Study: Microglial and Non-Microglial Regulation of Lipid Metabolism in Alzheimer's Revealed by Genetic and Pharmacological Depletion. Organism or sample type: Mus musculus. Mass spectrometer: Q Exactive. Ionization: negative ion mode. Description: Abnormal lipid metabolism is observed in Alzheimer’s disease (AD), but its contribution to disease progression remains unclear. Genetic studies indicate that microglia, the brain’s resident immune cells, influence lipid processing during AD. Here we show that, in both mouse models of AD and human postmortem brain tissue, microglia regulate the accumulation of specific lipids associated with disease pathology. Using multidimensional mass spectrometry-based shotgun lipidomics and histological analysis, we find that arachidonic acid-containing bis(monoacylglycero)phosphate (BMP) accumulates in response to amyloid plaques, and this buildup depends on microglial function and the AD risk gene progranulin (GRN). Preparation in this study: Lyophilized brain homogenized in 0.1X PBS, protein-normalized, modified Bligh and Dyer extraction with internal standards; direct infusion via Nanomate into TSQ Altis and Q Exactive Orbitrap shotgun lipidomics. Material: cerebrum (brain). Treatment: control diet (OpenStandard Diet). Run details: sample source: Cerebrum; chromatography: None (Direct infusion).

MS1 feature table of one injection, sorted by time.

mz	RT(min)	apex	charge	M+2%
786.928	2.90	3.8e4	-	-
812.396	2.90	3.8e4	-	-
958.420	2.90	3.7e4	-	-
748.483	2.90	3.6e4	-	-
553.967	2.90	3.6e4	-	-
679.407	2.90	3.6e4	-	-
611.907	2.90	3.6e4	-	-
746.946	2.90	3.5e4	-	-
790.550	2.90	3.5e4	-	-
912.390	2.90	3.4e4	-	-
736.985	2.90	3.4e4	-	-
556.947	2.90	3.4e4	-	-
853.947	2.90	3.3e4	-	-
838.936	2.90	3.2e4	-	-
805.519	2.90	3.2e4	-	-
807.498	2.90	3.2e4	-	-
653.907	2.90	3.1e4	-	-
646.412	2.90	3.1e4	-	-
628.369	2.90	3.0e4	-	-
859.521	2.90	2.9e4	-	-
623.955	2.90	2.9e4	-	-
786.563	2.90	2.9e4	3	-
721.519	2.90	2.8e4	-	-
762.399	2.90	2.8e4	-	-
623.972	2.90	2.7e4	-	-
684.438	2.90	2.7e4	-	-
670.909	2.90	2.6e4	-	-
712.403	2.90	2.6e4	-	-
836.893	2.90	2.4e4	-	-
738.943	2.91	3.4e4	-	-
725.439	2.91	3.2e4	-	-
766.928	2.91	2.9e4	-	-
727.904	2.91	2.8e4	-	-
606.944	2.91	2.8e4	-	-
845.392	2.91	2.6e4	2	-
653.944	2.91	2.0e4	-	-
995.382	2.92	3.2e4	-	-
609.442	2.92	2.3e4	-	-
653.961	2.93	4.0e4	-	-
895.389	2.93	3.8e4	2	-
777.902	2.93	3.6e4	-	-
987.917	2.93	3.4e4	-	-
603.911	2.93	3.3e4	-	-
562.917	2.93	3.2e4	-	-
908.425	2.93	3.1e4	-	-
820.947	2.93	3.1e4	-	-
877.889	2.93	2.6e4	-	-
919.939	2.93	2.6e4	-	-
687.962	2.93	2.5e4	-	-
586.971	2.93	2.4e4	-	-
734.435	2.94	3.9e4	-	-
753.954	2.94	3.8e4	-	-
779.400	2.94	3.4e4	-	-
785.437	2.94	3.3e4	-	-
970.918	2.94	3.1e4	-	-
953.940	2.94	2.5e4	-	-
792.431	2.97	4.0e4	-	-
587.969	2.97	3.1e4	-	-
736.948	2.97	2.6e4	-	-
702.962	2.97	2.2e4	-	-
818.950	2.98	3.1e4	-	-
703.940	2.98	1.9e4	-	-
765.307	2.98	1.8e4	-	-
753.901	2.99	2.6e4	-	-
652.965	2.99	1.6e4	-	-
812.537	3.02	2.3e4	-	-
761.513	3.03	3.4e4	-	-
953.940	3.03	2.6e4	-	-
896.978	3.03	2.3e4	-	-
954.839	3.03	2.2e4	-	-
800.541	3.03	2.0e4	-	-
720.953	3.03	2.0e4	-	-
892.531	3.03	1.8e4	-	-
908.425	3.04	2.8e4	-	-
601.320	3.04	2.8e4	-	-
812.396	3.04	2.4e4	-	-
786.944	3.04	2.1e4	-	-
976.781	3.04	1.9e4	-	-
827.898	3.04	1.9e4	-	-
736.484	3.04	3.7e4	-	-
726.499	3.04	3.0e4	-	-
829.398	3.04	2.5e4	-	-
681.441	3.04	2.3e4	-	-
792.543	3.05	2.6e4	-	-
694.355	3.05	2.1e4	-	-
659.449	3.06	2.6e4	-	-
629.411	3.06	1.7e4	-	-
971.940	3.11	2.5e4	-	-
968.423	3.11	2.3e4	-	-
586.972	3.11	2.0e4	-	-
951.422	3.12	3.8e4	-	-
879.603	3.12	3.7e4	-	-
859.521	3.12	3.6e4	-	-
659.547	3.12	3.4e4	-	-
833.550	3.12	3.4e4	-	-
886.604	3.12	3.3e4	-	-
742.536	3.12	3.3e4	-	-
780.515	3.12	3.3e4	-	-
628.369	3.12	3.2e4	-	-
808.510	3.12	3.0e4	-	-
